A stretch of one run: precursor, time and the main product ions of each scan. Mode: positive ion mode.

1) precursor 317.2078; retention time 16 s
(133.087,103) / (165.124,89) / (216.114,96) / (229.115,110) / (234.121,89) / (248.889,99) / (263.119,120) / (264.918,117) / (293.973,89) / (317.208,999)

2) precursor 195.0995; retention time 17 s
(97.008,67) / (132.958,62) / (135.044,62) / (159.086,65) / (161.092,84) / (165.985,91) / (170.940,72) / (171.014,79) / (171.056,84) / (195.098,999)

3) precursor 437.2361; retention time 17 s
(147.000,99) / (147.997,91) / (177.104,95) / (221.140,99) / (265.924,88) / (269.097,99) / (274.912,84) / (393.863,84) / (400.999,80) / (437.240,999)

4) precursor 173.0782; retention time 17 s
(84.960,202) / (114.091,90) / (115.075,202) / (128.950,97) / (146.004,86) / (149.942,180) / (151.937,101) / (159.040,120) / (170.095,109) / (173.079,999)

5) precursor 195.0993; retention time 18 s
(132.001,110) / (134.964,113) / (138.096,101) / (140.912,107) / (149.011,98) / (151.088,76) / (170.966,107) / (172.958,82) / (179.118,86) / (195.099,999)

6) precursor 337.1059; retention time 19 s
(162.979,84) / (171.014,74) / (177.023,84) / (224.935,87) / (236.952,68) / (241.040,74) / (248.976,78) / (261.889,71) / (291.933,94) / (337.103,999)

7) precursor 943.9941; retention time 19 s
(301.051,70) / (573.884,84) / (716.730,73) / (736.838,73) / (739.812,129) / (749.021,84) / (791.749,73) / (804.797,73) / (875.748,119) / (943.983,999)

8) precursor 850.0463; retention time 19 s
(153.005,41) / (245.938,132) / (482.987,57) / (543.941,44) / (543.991,49) / (675.984,81) / (730.757,40) / (808.002,999) / (808.086,115) / (808.994,263)

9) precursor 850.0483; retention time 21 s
(212.930,67) / (251.996,71) / (536.922,86) / (675.978,113) / (676.968,73) / (695.985,82) / (807.998,999) / (808.955,98) / (809.003,249) / (850.040,75)

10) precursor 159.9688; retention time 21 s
(101.069,527) / (108.959,509) / (113.960,999) / (124.953,345) / (125.014,509) / (131.971,654) / (132.972,454) / (136.956,636) / (141.961,691) / (142.961,472)

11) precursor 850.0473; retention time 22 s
(175.996,72) / (245.937,104) / (320.897,62) / (396.793,62) / (571.709,58) / (650.953,60) / (675.978,60) / (807.998,999) / (809.005,166) / (850.052,124)

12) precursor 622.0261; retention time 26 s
(285.952,96) / (312.376,193) / (362.756,108) / (453.014,100) / (503.063,108) / (517.759,112) / (540.014,104) / (548.546,100) / (593.144,108) / (622.024,999)

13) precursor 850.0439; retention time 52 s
(245.944,95) / (297.921,88) / (391.736,80) / (411.807,88) / (635.986,84) / (656.963,95) / (713.731,84) / (807.998,999) / (809.013,165) / (850.051,88)

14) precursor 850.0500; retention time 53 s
(175.978,69) / (234.967,128) / (245.920,67) / (543.953,67) / (563.957,85) / (583.970,75) / (592.729,69) / (680.771,69) / (808.001,999) / (808.996,120)

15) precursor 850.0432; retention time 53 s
(195.977,88) / (233.981,105) / (253.988,91) / (544.984,101) / (562.955,88) / (565.815,108) / (648.158,105) / (808.003,999) / (809.000,226) / (850.052,310)

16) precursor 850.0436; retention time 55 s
(245.938,115) / (248.924,102) / (319.922,108) / (348.968,102) / (419.972,105) / (579.760,102) / (623.336,95) / (807.992,999) / (810.022,115) / (850.051,178)

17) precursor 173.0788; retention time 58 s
(84.959,62) / (86.092,96) / (105.934,62) / (130.086,68) / (131.966,62) / (148.974,86) / (149.941,62) / (150.065,116) / (167.948,92) / (173.077,999)

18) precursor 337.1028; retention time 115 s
(210.916,132) / (221.969,90) / (225.928,107) / (255.124,94) / (260.992,145) / (307.013,77) / (317.101,149) / (321.181,98) / (334.932,98) / (337.104,999)

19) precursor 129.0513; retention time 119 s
(97.008,105) / (105.993,121) / (120.023,96) / (129.052,999)

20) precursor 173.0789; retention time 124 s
(113.042,81) / (125.966,110) / (131.932,96) / (143.996,110) / (149.952,96) / (150.015,142) / (153.957,60) / (157.085,74) / (162.007,85) / (173.078,999)

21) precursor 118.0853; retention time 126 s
(116.022,89) / (118.086,999)

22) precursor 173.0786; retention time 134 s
(97.065,74) / (102.963,106) / (123.044,59) / (125.988,65) / (131.943,98) / (132.968,59) / (136.121,68) / (146.961,80) / (150.013,74) / (173.078,999)

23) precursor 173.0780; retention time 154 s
(80.994,73) / (115.015,147) / (148.968,62) / (149.022,84) / (150.015,228) / (157.086,129) / (162.009,66) / (167.947,70) / (170.995,62) / (173.077,999)

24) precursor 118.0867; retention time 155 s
(98.016,85) / (100.030,150) / (107.019,112) / (112.956,58) / (116.051,99) / (118.087,999)

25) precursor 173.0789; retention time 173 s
(84.959,67) / (102.057,83) / (119.030,87) / (141.952,67) / (143.973,67) / (148.978,63) / (149.945,87) / (150.002,63) / (154.953,100) / (173.080,999)

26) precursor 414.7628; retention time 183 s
(89.062,260) / (133.085,999) / (144.079,198) / (155.092,158) / (175.098,176) / (177.112,387) / (246.953,114) / (321.871,132) / (326.971,163) / (402.878,167)

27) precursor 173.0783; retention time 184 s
(81.035,130) / (111.116,122) / (120.984,98) / (149.936,90) / (153.904,159) / (167.948,49) / (173.077,999)

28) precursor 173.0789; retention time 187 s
(84.079,84) / (119.058,128) / (126.034,48) / (143.971,117) / (150.014,490) / (173.076,999)

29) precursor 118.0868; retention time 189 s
(99.047,49) / (102.054,78) / (105.021,124) / (118.086,999)

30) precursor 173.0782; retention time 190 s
(84.959,95) / (113.061,60) / (117.933,76) / (128.928,82) / (133.066,76) / (150.015,244) / (150.970,54) / (157.079,57) / (169.996,124) / (173.080,999)

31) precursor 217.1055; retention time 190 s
(115.036,124) / (175.104,182) / (177.008,73) / (178.084,102) / (192.948,55) / (194.953,77) / (195.014,47) / (217.106,999)

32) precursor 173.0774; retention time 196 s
(150.993,76) / (152.938,93) / (157.088,65) / (173.080,999)

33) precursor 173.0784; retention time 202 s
(102.972,199) / (110.914,100) / (122.013,79) / (128.031,83) / (139.058,108) / (143.971,120) / (150.011,166) / (150.984,158) / (168.985,87) / (173.079,999)

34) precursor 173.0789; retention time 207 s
(79.057,95) / (109.102,99) / (132.003,106) / (141.061,103) / (151.029,72) / (153.960,114) / (157.087,57) / (160.075,95) / (162.013,133) / (173.077,999)

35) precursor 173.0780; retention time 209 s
(98.060,63) / (99.002,79) / (101.021,89) / (108.957,92) / (122.020,115) / (155.141,79) / (167.950,56) / (173.079,999)

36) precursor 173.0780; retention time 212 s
(85.105,99) / (145.959,68) / (150.009,44) / (155.972,58) / (160.996,92) / (168.021,65) / (168.927,38) / (170.058,116) / (173.078,999)

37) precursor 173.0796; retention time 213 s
(99.004,83) / (144.003,79) / (150.938,95) / (155.105,64) / (173.077,999)

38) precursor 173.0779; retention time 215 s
(96.050,696) / (148.976,363) / (150.016,999) / (151.935,363) / (158.007,938)

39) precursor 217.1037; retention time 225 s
(105.033,93) / (173.080,144) / (185.023,86) / (195.027,102) / (203.995,105) / (204.042,77) / (217.105,999)

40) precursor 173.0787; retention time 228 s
(88.967,80) / (108.015,77) / (125.961,54) / (130.952,57) / (148.998,52) / (150.013,126) / (151.975,52) / (152.995,89) / (173.078,999)

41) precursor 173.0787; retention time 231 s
(87.040,83) / (122.020,86) / (125.961,83) / (134.997,98) / (148.020,80) / (150.015,226) / (161.008,80) / (167.031,83) / (167.956,107) / (173.080,999)

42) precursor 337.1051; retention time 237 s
(148.930,93) / (169.017,131) / (172.955,85) / (211.013,114) / (242.176,114) / (262.967,93) / (286.996,135) / (302.047,106) / (328.850,119) / (337.108,999)

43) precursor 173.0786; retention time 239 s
(107.948,49) / (120.027,133) / (122.027,129) / (145.931,61) / (148.988,103) / (150.014,87) / (152.017,76) / (154.120,57) / (164.117,84) / (173.078,999)

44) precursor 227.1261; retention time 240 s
(114.015,118) / (118.920,110) / (130.968,114) / (146.958,101) / (165.069,166) / (169.155,101) / (181.950,114) / (185.084,127) / (205.043,114) / (227.127,999)

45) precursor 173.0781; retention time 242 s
(104.009,86) / (119.951,75) / (126.088,89) / (138.068,114) / (141.980,89) / (144.978,46) / (150.011,111) / (163.973,54) / (167.870,68) / (173.078,999)

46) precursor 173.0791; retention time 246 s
(84.962,130) / (114.990,77) / (115.030,53) / (116.001,65) / (139.081,122) / (150.012,227) / (165.028,106) / (167.952,110) / (173.079,999)

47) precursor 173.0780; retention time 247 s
(85.062,42) / (120.977,58) / (131.932,61) / (151.039,112) / (152.030,100) / (173.079,999)

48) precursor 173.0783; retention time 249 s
(111.081,102) / (136.923,79) / (149.940,51) / (150.013,98) / (151.004,157) / (167.950,75) / (173.079,999)

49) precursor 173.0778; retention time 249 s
(84.958,95) / (131.070,62) / (134.997,110) / (149.011,107) / (149.939,71) / (158.017,65) / (173.079,999)

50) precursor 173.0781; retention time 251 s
(132.968,51) / (139.109,87) / (149.940,91) / (150.009,270) / (155.972,98) / (173.080,999)

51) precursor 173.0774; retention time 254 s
(84.953,70) / (101.928,74) / (112.997,155) / (131.098,85) / (148.974,67) / (150.014,278) / (162.006,63) / (163.058,52) / (173.080,999)

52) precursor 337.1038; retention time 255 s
(131.001,111) / (149.017,90) / (194.988,102) / (211.993,123) / (213.045,123) / (230.970,115) / (262.999,102) / (293.115,86) / (329.103,139) / (337.100,999)

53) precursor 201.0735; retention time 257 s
(92.057,77) / (95.083,84) / (121.012,84) / (122.030,125) / (141.958,87) / (153.960,97) / (160.980,77) / (177.960,87) / (177.985,94) / (201.074,999)

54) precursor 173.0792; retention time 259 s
(112.073,58) / (132.062,68) / (135.973,74) / (137.098,81) / (138.044,87) / (145.101,84) / (148.975,84) / (149.064,103) / (150.015,139) / (173.081,999)

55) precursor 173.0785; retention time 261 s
(117.003,82) / (139.074,82) / (146.061,64) / (148.977,54) / (150.009,132) / (161.990,100) / (169.985,86) / (173.077,999)

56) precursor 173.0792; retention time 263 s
(85.062,100) / (117.071,104) / (137.015,111) / (148.977,92) / (150.016,135) / (150.969,81) / (155.119,127) / (165.013,100) / (173.076,999)

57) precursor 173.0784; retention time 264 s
(132.003,83) / (148.978,90) / (150.017,55) / (173.077,999)

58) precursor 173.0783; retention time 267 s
(75.043,94) / (84.961,111) / (85.969,77) / (131.928,129) / (131.996,94) / (132.953,111) / (149.943,107) / (150.016,206) / (150.956,81) / (173.077,999)

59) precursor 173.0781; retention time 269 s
(112.956,108) / (122.019,100) / (132.978,54) / (150.013,359) / (151.947,66) / (173.079,999)

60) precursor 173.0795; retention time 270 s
(111.117,57) / (122.018,67) / (126.922,59) / (132.003,72) / (150.016,119) / (155.105,59) / (156.966,54) / (157.093,85) / (161.066,106) / (173.078,999)

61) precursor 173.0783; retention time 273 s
(87.042,79) / (120.996,124) / (125.987,107) / (132.955,62) / (140.994,83) / (146.011,83) / (148.956,110) / (149.023,83) / (150.018,172) / (173.078,999)

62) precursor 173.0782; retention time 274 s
(84.961,120) / (112.026,82) / (126.936,79) / (131.935,130) / (148.973,72) / (149.940,55) / (150.010,55) / (161.081,93) / (167.944,86) / (173.077,999)

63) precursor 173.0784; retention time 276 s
(84.960,100) / (104.009,64) / (132.005,80) / (149.929,103) / (149.975,84) / (150.015,84) / (173.078,999)

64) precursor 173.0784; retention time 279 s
(83.089,69) / (85.066,78) / (102.970,106) / (150.012,212) / (167.949,137) / (173.079,999)

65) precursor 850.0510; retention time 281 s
(348.965,132) / (454.865,141) / (520.873,155) / (543.976,127) / (675.987,264) / (752.169,132) / (792.770,141) / (808.002,999) / (809.004,349) / (810.008,193)

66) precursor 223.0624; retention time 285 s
(99.948,101) / (130.993,77) / (134.997,104) / (169.041,64) / (176.982,80) / (192.007,87) / (200.969,131) / (207.964,94) / (208.005,131) / (223.064,999)

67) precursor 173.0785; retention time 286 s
(147.028,72) / (149.063,99) / (150.015,103) / (169.017,110) / (173.077,999)

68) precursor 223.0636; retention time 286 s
(126.998,324) / (163.037,185) / (167.014,194) / (175.007,305) / (176.980,176) / (199.046,287) / (223.065,999)

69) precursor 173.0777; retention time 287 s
(115.034,50) / (130.975,60) / (131.944,88) / (143.996,63) / (150.016,135) / (155.974,94) / (173.079,999)

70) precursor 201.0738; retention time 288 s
(83.014,56) / (135.944,85) / (144.093,120) / (147.113,106) / (156.140,81) / (159.968,78) / (177.969,148) / (179.998,67) / (196.980,120) / (201.072,999)

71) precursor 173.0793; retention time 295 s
(116.002,131) / (125.972,59) / (131.928,65) / (142.987,69) / (148.965,72) / (149.013,69) / (149.979,85) / (150.014,177) / (173.079,999)

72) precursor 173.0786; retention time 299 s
(84.959,83) / (125.957,88) / (150.012,105) / (167.956,88) / (173.078,999)

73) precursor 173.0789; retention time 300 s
(92.949,70) / (102.969,66) / (113.964,81) / (132.003,74) / (143.994,54) / (149.937,170) / (150.011,85) / (151.940,77) / (167.951,132) / (173.078,999)

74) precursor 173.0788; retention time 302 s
(102.969,42) / (115.035,61) / (126.067,82) / (137.984,53) / (149.940,187) / (173.079,999)

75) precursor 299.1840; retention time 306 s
(125.016,111) / (169.018,168) / (222.009,197) / (236.949,135) / (251.032,111) / (261.076,115) / (283.173,135) / (283.259,192) / (297.245,123) / (299.184,999)

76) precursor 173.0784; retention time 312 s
(89.048,125) / (90.903,76) / (115.075,71) / (118.970,60) / (130.971,73) / (144.959,131) / (150.015,93) / (167.949,84) / (170.084,93) / (173.077,999)

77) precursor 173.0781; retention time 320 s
(84.960,62) / (102.969,62) / (150.016,153) / (153.958,52) / (157.973,85) / (167.083,49) / (167.952,55) / (173.077,999)

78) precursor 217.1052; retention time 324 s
(105.033,117) / (125.986,104) / (176.999,82) / (177.024,117) / (178.949,104) / (179.062,82) / (193.983,78) / (194.112,104) / (195.009,108) / (217.105,999)

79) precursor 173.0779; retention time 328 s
(127.963,54) / (131.973,54) / (144.066,89) / (144.994,99) / (149.013,51) / (150.013,287) / (156.098,80) / (158.061,93) / (173.077,999)

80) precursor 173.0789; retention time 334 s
(134.999,131) / (149.006,112) / (150.014,112) / (163.097,106) / (167.025,84) / (173.078,999)

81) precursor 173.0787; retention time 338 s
(121.034,71) / (122.018,105) / (150.016,65) / (152.058,71) / (153.954,54) / (168.025,85) / (173.079,999)

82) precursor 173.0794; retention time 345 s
(133.933,76) / (145.000,92) / (150.010,46) / (170.090,111) / (173.077,999)

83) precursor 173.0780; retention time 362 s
(95.008,73) / (120.979,84) / (126.031,122) / (150.014,100) / (155.975,95) / (160.093,73) / (167.021,138) / (167.973,73) / (168.028,73) / (173.079,999)

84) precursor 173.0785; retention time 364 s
(84.948,66) / (130.945,92) / (134.070,77) / (146.961,84) / (150.019,103) / (155.108,62) / (155.973,110) / (168.941,143) / (169.946,51) / (173.078,999)

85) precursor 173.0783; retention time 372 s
(99.002,78) / (111.086,110) / (131.931,81) / (132.004,64) / (142.999,92) / (149.020,96) / (149.939,78) / (150.017,64) / (153.073,124) / (173.079,999)

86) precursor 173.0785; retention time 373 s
(115.009,128) / (130.959,56) / (131.923,90) / (134.997,83) / (139.030,94) / (149.937,109) / (150.013,75) / (156.975,83) / (162.008,53) / (173.080,999)

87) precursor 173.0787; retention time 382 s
(85.026,91) / (104.010,66) / (148.976,69) / (150.025,131) / (162.041,95) / (164.075,106) / (173.080,999)

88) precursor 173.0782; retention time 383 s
(122.018,71) / (130.965,107) / (143.994,79) / (149.940,79) / (150.015,138) / (150.050,126) / (167.022,170) / (173.081,999)

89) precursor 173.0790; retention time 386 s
(95.086,66) / (102.971,56) / (128.997,92) / (144.988,82) / (149.010,54) / (150.012,69) / (151.929,59) / (152.061,130) / (164.010,84) / (173.080,999)

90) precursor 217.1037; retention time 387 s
(87.045,72) / (130.999,167) / (149.015,68) / (168.051,109) / (193.005,95) / (194.108,102) / (195.016,147) / (203.074,61) / (207.144,68) / (217.106,999)

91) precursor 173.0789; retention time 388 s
(79.022,147) / (116.971,88) / (141.056,181) / (150.010,220) / (152.058,108) / (160.067,162) / (160.092,98) / (167.000,93) / (167.952,64) / (173.079,999)

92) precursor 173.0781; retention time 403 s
(130.991,102) / (132.979,90) / (145.099,90) / (145.971,98) / (149.942,67) / (150.016,74) / (154.967,55) / (173.077,999)

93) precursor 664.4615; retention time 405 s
(123.118,139) / (133.086,107) / (177.125,107) / (278.221,132) / (377.189,121) / (451.408,103) / (525.143,114) / (579.955,110) / (647.441,299) / (664.470,999)

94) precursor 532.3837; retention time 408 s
(133.085,208) / (209.124,145) / (211.975,154) / (314.969,174) / (319.036,145) / (384.984,154) / (461.100,159) / (515.363,449) / (516.366,367) / (532.383,999)

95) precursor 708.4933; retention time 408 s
(89.062,55) / (133.085,108) / (134.092,46) / (175.094,83) / (177.110,52) / (586.393,51) / (691.474,112) / (692.461,51) / (693.471,54) / (708.495,999)

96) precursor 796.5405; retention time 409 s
(89.057,96) / (133.086,177) / (175.096,160) / (177.112,148) / (277.214,99) / (278.205,102) / (441.257,128) / (625.650,99) / (779.516,363) / (796.540,999)

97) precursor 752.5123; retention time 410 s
(121.064,446) / (133.085,609) / (259.208,262) / (263.186,191) / (281.997,205) / (342.877,220) / (650.832,227) / (723.604,241) / (735.490,205) / (752.513,999)

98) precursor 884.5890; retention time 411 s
(133.092,167) / (177.109,147) / (189.131,95) / (541.374,104) / (673.448,132) / (687.420,98) / (867.553,135) / (867.571,147) / (878.765,104) / (884.595,999)

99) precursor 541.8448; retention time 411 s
(89.060,999) / (133.084,992) / (177.111,761) / (188.104,420) / (199.126,648) / (221.139,539) / (254.144,880) / (531.357,374) / (533.326,533) / (541.843,668)

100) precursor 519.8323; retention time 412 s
(89.059,975) / (133.083,542) / (177.114,999) / (188.104,360) / (254.142,426) / (370.237,384) / (371.228,353) / (481.254,384) / (511.320,573) / (511.814,414)

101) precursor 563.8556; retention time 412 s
(87.046,292) / (89.058,561) / (131.073,240) / (133.086,999) / (232.126,292) / (254.140,292) / (525.288,340) / (553.373,470) / (555.848,321) / (563.860,639)

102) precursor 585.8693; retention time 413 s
(89.062,999) / (131.069,342) / (133.088,606) / (177.112,806) / (221.135,364) / (254.142,403) / (276.148,318) / (574.874,385) / (577.353,457) / (585.871,778)

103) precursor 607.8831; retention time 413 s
(133.085,874) / (175.103,340) / (177.109,930) / (210.115,361) / (221.142,458) / (265.168,590) / (276.156,389) / (596.894,666) / (597.409,402) / (607.881,999)

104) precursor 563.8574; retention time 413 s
(89.061,999) / (90.062,338) / (133.088,765) / (177.114,520) / (221.140,437) / (243.149,338) / (276.155,401) / (370.745,291) / (555.844,427) / (563.855,791)

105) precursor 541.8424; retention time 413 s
(89.059,302) / (133.085,999) / (166.087,199) / (232.128,215) / (254.142,211) / (259.205,243) / (276.155,577) / (507.499,450) / (527.527,195) / (541.844,458)

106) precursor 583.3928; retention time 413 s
(89.061,207) / (133.086,272) / (177.112,267) / (210.115,132) / (298.162,170) / (415.249,127) / (574.880,339) / (577.349,156) / (581.367,999) / (583.396,127)

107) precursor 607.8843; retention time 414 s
(89.062,999) / (133.087,723) / (177.110,756) / (232.131,237) / (254.146,579) / (276.158,337) / (348.237,226) / (490.843,276) / (539.273,281) / (607.889,469)

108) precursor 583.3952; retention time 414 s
(171.064,91) / (222.146,108) / (243.120,117) / (255.138,103) / (276.169,106) / (276.953,91) / (433.794,106) / (437.240,128) / (526.486,88) / (581.369,999)

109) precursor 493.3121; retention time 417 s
(89.058,117) / (210.115,98) / (246.941,113) / (279.993,98) / (388.873,128) / (389.092,109) / (447.298,128) / (477.147,106) / (486.851,135) / (493.316,999)

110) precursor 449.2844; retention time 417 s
(210.957,91) / (322.914,98) / (323.968,95) / (327.159,114) / (375.204,91) / (390.836,95) / (401.931,91) / (418.037,95) / (439.270,87) / (449.287,999)

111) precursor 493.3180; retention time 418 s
(167.023,95) / (203.120,107) / (281.095,107) / (284.835,114) / (383.956,114) / (472.320,95) / (473.179,126) / (476.778,95) / (477.721,122) / (493.316,999)

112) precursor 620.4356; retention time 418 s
(121.065,127) / (221.134,108) / (242.937,112) / (252.165,135) / (277.214,158) / (363.107,108) / (414.896,147) / (596.825,147) / (603.399,370) / (620.442,999)

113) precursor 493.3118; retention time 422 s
(170.056,99) / (199.135,121) / (211.036,134) / (212.023,130) / (340.137,112) / (382.438,112) / (435.247,104) / (468.948,121) / (478.309,125) / (493.314,999)

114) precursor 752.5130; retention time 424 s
(133.085,114) / (168.108,114) / (170.058,118) / (209.114,145) / (387.940,136) / (568.900,127) / (578.838,123) / (625.292,141) / (691.996,154) / (752.520,999)

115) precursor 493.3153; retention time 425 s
(84.961,98) / (272.163,81) / (312.071,95) / (317.217,83) / (350.859,113) / (384.826,95) / (410.993,83) / (437.911,98) / (474.090,122) / (493.315,999)

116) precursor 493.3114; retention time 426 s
(115.076,82) / (149.015,54) / (165.082,70) / (339.148,59) / (339.937,87) / (349.204,61) / (384.889,82) / (394.089,82) / (487.331,77) / (493.314,999)

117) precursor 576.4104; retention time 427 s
(89.058,148) / (133.091,106) / (165.094,155) / (233.184,258) / (260.923,119) / (277.211,251) / (402.869,110) / (541.342,145) / (559.388,313) / (576.415,999)

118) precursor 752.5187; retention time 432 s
(89.059,189) / (165.088,108) / (259.207,111) / (369.086,108) / (537.115,115) / (613.843,101) / (637.289,105) / (678.864,115) / (735.486,128) / (752.521,999)

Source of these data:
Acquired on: maXis 4G
Run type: blank
Title: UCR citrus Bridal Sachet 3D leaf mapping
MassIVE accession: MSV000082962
